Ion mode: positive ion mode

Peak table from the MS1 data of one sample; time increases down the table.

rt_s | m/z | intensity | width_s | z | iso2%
952 | 955.558 | 2.0e1 | 5 | - | -
952 | 617.424 | 1.6e1 | 5 | - | -
952 | 604.588 | 5.9e1 | 27 | - | -
952 | 678.692 | 3.1e1 | 5 | - | -
952 | 935.635 | 2.1e1 | 4 | - | -
952 | 385.295 | 1.9e1 | 5 | - | -
953 | 524.523 | 4.9e1 | 4 | - | -
953 | 940.595 | 4.9e1 | 5 | - | -
953 | 113.968 | 2.9e1 | 16 | - | -
953 | 623.648 | 2.6e1 | 4 | - | -
953 | 575.532 | 2.5e1 | 3 | - | -
953 | 666.685 | 2.4e1 | 4 | - | -
953 | 826.529 | 2.2e1 | 4 | - | -
953 | 716.213 | 1.3e1 | 4 | - | -
953 | 594.601 | 6.2e1 | 5 | - | -
953 | 648.647 | 4.4e1 | 17 | - | -
953 | 563.543 | 3.3e1 | 7 | - | -
953 | 537.521 | 3.1e1 | 4 | - | -
953 | 674.672 | 2.9e1 | 3 | 1 | -
953 | 546.517 | 2.4e1 | 5 | - | -
953 | 626.564 | 2.3e1 | 6 | - | -
954 | 616.585 | 4.3e1 | 17 | - | -
954 | 662.664 | 3.5e1 | 13 | - | -
954 | 518.475 | 2.2e1 | 6 | - | -
954 | 599.539 | 1.5e1 | 4 | - | -
954 | 702.527 | 1.3e1 | 5 | - | -
954 | 538.532 | 5.8e1 | 13 | - | -
954 | 596.614 | 4.7e1 | 24 | - | -
954 | 560.515 | 4.1e1 | 5 | - | -
954 | 384.352 | 2.7e1 | 6 | - | -
954 | 103.960 | 2.4e1 | 14 | - | -
954 | 737.492 | 2.2e1 | 4 | - | -
954 | 584.616 | 2.1e1 | 5 | - | -
954 | 521.485 | 1.9e1 | 3 | - | -
954 | 658.505 | 1.6e1 | 7 | - | -
954 | 100.961 | 1.3e1 | 3 | - | -
955 | 406.330 | 5.9e1 | 9 | - | -
955 | 624.648 | 4.5e1 | 7 | - | -
955 | 607.611 | 3.4e1 | 5 | - | -
955 | 520.476 | 3.3e1 | 4 | - | -
955 | 642.594 | 3.0e1 | 11 | - | -
955 | 339.350 | 2.7e1 | 8 | - | -
955 | 649.642 | 2.6e1 | 6 | - | -
955 | 555.575 | 2.5e1 | 3 | - | -
955 | 690.680 | 2.4e1 | 7 | - | -
955 | 284.918 | 2.3e1 | 3 | - | -
955 | 142.998 | 2.0e1 | 5 | - | -
955 | 399.323 | 1.6e1 | 4 | - | -
955 | 453.795 | 1.4e1 | 6 | - | -
955 | 808.557 | 1.3e1 | 4 | - | -
955 | 552.553 | 6.1e1 | 26 | - | -
955 | 609.617 | 2.9e1 | 6 | - | -
956 | 540.557 | 4.9e1 | 6 | - | -
956 | 548.524 | 4.2e1 | 11 | - | -
956 | 644.613 | 3.5e1 | 9 | - | -
956 | 579.576 | 2.9e1 | 2 | - | -
956 | 542.567 | 2.2e1 | 12 | - | -
956 | 634.637 | 5.6e1 | 16 | - | -
956 | 638.659 | 3.5e1 | 8 | - | -
956 | 953.553 | 2.6e1 | 3 | - | -
956 | 600.565 | 2.5e1 | 5 | - | -
956 | 714.711 | 1.8e1 | 4 | - | -
956 | 533.491 | 1.5e1 | 5 | - | -
957 | 621.617 | 2.9e1 | 7 | - | -
957 | 575.540 | 2.5e1 | 3 | - | -
957 | 561.523 | 2.5e1 | 5 | - | -
957 | 963.613 | 2.3e1 | 3 | - | -
957 | 631.599 | 2.2e1 | 7 | - | -
957 | 441.331 | 2.1e1 | 6 | - | -
957 | 545.502 | 1.5e1 | 6 | - | -
957 | 602.573 | 4.3e1 | 8 | - | -
957 | 814.526 | 4.2e1 | 6 | - | -
957 | 559.499 | 2.1e1 | 10 | - | -
957 | 523.357 | 2.0e1 | 5 | - | -
957 | 611.646 | 1.8e1 | 4 | - | -
957 | 112.088 | 1.7e1 | 7 | - | -
957 | 671.633 | 1.3e1 | 4 | - | -
958 | 618.595 | 5.0e1 | 7 | - | -
958 | 632.620 | 5.0e1 | 3 | - | -
958 | 593.583 | 4.5e1 | 8 | - | -
958 | 524.527 | 4.3e1 | 4 | 1 | -
958 | 615.542 | 2.5e1 | 6 | - | -
958 | 523.369 | 2.3e1 | 3 | - | -
958 | 429.320 | 2.3e1 | 10 | - | -
958 | 245.883 | 1.9e1 | 10 | - | -
958 | 554.575 | 6.3e1 | 6 | - | -
958 | 630.597 | 4.2e1 | 12 | - | -
958 | 571.509 | 1.8e1 | 6 | - | -
959 | 182.973 | 5.2e1 | 7 | - | -
959 | 534.506 | 4.3e1 | 8 | - | -
959 | 678.691 | 3.2e1 | 7 | - | -
959 | 186.986 | 3.0e1 | 5 | - | -
959 | 539.536 | 2.5e1 | 5 | - | -
959 | 482.470 | 2.4e1 | 6 | - | -
959 | 927.250 | 2.0e1 | 11 | - | -
959 | 484.495 | 1.8e1 | 4 | - | -
959 | 688.683 | 1.6e1 | 4 | - | -
959 | 562.531 | 4.6e1 | 9 | - | -
959 | 610.633 | 4.6e1 | 17 | - | -
959 | 621.606 | 2.9e1 | 4 | - | -
959 | 614.559 | 2.6e1 | 5 | - | -
959 | 649.434 | 2.2e1 | 4 | - | -
959 | 514.537 | 1.5e1 | 3 | - | -
960 | 617.437 | 5.3e1 | 3 | - | -
960 | 635.640 | 2.5e1 | 11 | - | -
960 | 146.986 | 3.3e1 | 5 | - | -
960 | 498.507 | 2.8e1 | 8 | - | -
960 | 182.196 | 2.6e1 | 4 | - | -
960 | 102.128 | 1.9e1 | 6 | - | -
960 | 673.659 | 1.8e1 | 5 | - | -
961 | 599.415 | 6.4e1 | 5 | - | -
961 | 606.594 | 5.7e1 | 3 | - | -
961 | 632.612 | 5.3e1 | 13 | - | -
961 | 650.661 | 4.7e1 | 11 | - | -
961 | 633.425 | 3.7e1 | 3 | - | -
961 | 672.639 | 3.1e1 | 13 | - | -
961 | 617.597 | 2.6e1 | 5 | - | -
961 | 573.522 | 2.4e1 | 5 | - | -
961 | 508.501 | 2.4e1 | 4 | - | -
961 | 511.515 | 2.2e1 | 6 | - | -
961 | 661.638 | 2.1e1 | 4 | - | -
961 | 582.601 | 5.7e1 | 10 | - | -
961 | 293.292 | 5.6e1 | 4 | - | -
961 | 349.281 | 5.2e1 | 4 | - | -
961 | 368.298 | 4.7e1 | 4 | - | -
961 | 638.654 | 3.7e1 | 11 | - | -
961 | 526.539 | 3.7e1 | 25 | - | -
961 | 660.647 | 2.9e1 | 6 | - | -
961 | 953.569 | 2.7e1 | 4 | - | -
961 | 598.545 | 2.1e1 | 5 | - | -
961 | 728.505 | 1.7e1 | 6 | - | -
961 | 383.319 | 1.5e1 | 8 | - | -
962 | 538.542 | 5.7e1 | 11 | 1 | -
962 | 619.600 | 3.7e1 | 8 | - | -
962 | 522.500 | 3.5e1 | 5 | - | -
962 | 637.649 | 2.8e1 | 3 | - | -
962 | 663.679 | 2.2e1 | 4 | - | -
962 | 585.512 | 1.6e1 | 9 | - | -
962 | 518.475 | 1.6e1 | 9 | - | -
962 | 440.369 | 1.3e1 | 3 | - | -
963 | 658.619 | 3.0e1 | 7 | - | -
963 | 520.494 | 2.5e1 | 7 | - | -
963 | 145.962 | 2.1e1 | 4 | - | -
963 | 544.483 | 1.8e1 | 4 | - | -
963 | 694.730 | 1.5e1 | 6 | - | -
963 | 964.600 | 1.4e1 | 5 | - | -
963 | 662.663 | 5.1e1 | 10 | - | -
963 | 536.525 | 4.7e1 | 8 | - | -
963 | 646.626 | 4.4e1 | 4 | - | -
963 | 510.512 | 3.9e1 | 5 | - | -
963 | 512.518 | 3.2e1 | 12 | - | -
963 | 577.551 | 2.9e1 | 7 | - | -
963 | 535.507 | 2.4e1 | 4 | - | -
963 | 575.527 | 2.4e1 | 5 | - | -
963 | 589.547 | 2.3e1 | 11 | - | -
963 | 509.485 | 2.0e1 | 6 | - | -
963 | 523.511 | 1.8e1 | 6 | - | -
963 | 871.538 | 1.7e1 | 12 | - | -
963 | 341.937 | 1.3e1 | 7 | - | -
964 | 606.600 | 6.4e1 | 6 | - | -
964 | 618.606 | 6.3e1 | 5 | - | -
964 | 604.583 | 5.6e1 | 10 | - | -
964 | 632.621 | 5.0e1 | 7 | - | -
964 | 540.549 | 3.9e1 | 9 | - | -
964 | 901.555 | 3.1e1 | 3 | 1 | -
964 | 698.657 | 2.4e1 | 8 | - | -
964 | 651.676 | 2.0e1 | 7 | - | -
964 | 682.635 | 1.8e1 | 5 | - | -
964 | 415.307 | 1.7e1 | 5 | - | -
964 | 677.659 | 1.6e1 | 3 | - | -
964 | 691.709 | 1.5e1 | 4 | - | -
964 | 595.605 | 3.1e1 | 12 | - | -
964 | 575.538 | 2.3e1 | 10 | - | -
964 | 142.994 | 1.9e1 | 4 | - | -
964 | 643.606 | 1.8e1 | 4 | - | -
964 | 571.487 | 1.8e1 | 5 | - | -
964 | 468.440 | 1.5e1 | 4 | - | -
964 | 714.713 | 1.5e1 | 6 | - | -
964 | 499.511 | 1.3e1 | 3 | - | -
965 | 782.571 | 4.6e1 | 8 | - | -
965 | 616.592 | 4.0e1 | 4 | - | -
965 | 593.580 | 3.8e1 | 6 | - | -
965 | 591.534 | 5.3e1 | 3 | - | -
965 | 182.192 | 2.9e1 | 4 | - | -
965 | 480.472 | 1.3e1 | 3 | - | -
966 | 594.599 | 6.4e1 | 9 | - | -
966 | 608.618 | 6.1e1 | 18 | - | -
966 | 582.607 | 5.6e1 | 5 | - | -
966 | 620.609 | 5.4e1 | 5 | 1 | -
966 | 406.340 | 4.6e1 | 8 | - | -
966 | 630.601 | 4.5e1 | 8 | - | -
966 | 574.536 | 4.1e1 | 19 | - | -
966 | 650.654 | 3.8e1 | 4 | - | -
966 | 534.502 | 3.5e1 | 10 | - | -
966 | 581.591 | 3.3e1 | 9 | - | -
966 | 628.586 | 3.0e1 | 9 | - | -
966 | 506.472 | 2.3e1 | 4 | - | -
966 | 570.589 | 2.0e1 | 4 | - | -
966 | 443.332 | 1.9e1 | 7 | - | -
966 | 804.548 | 1.9e1 | 7 | - | -
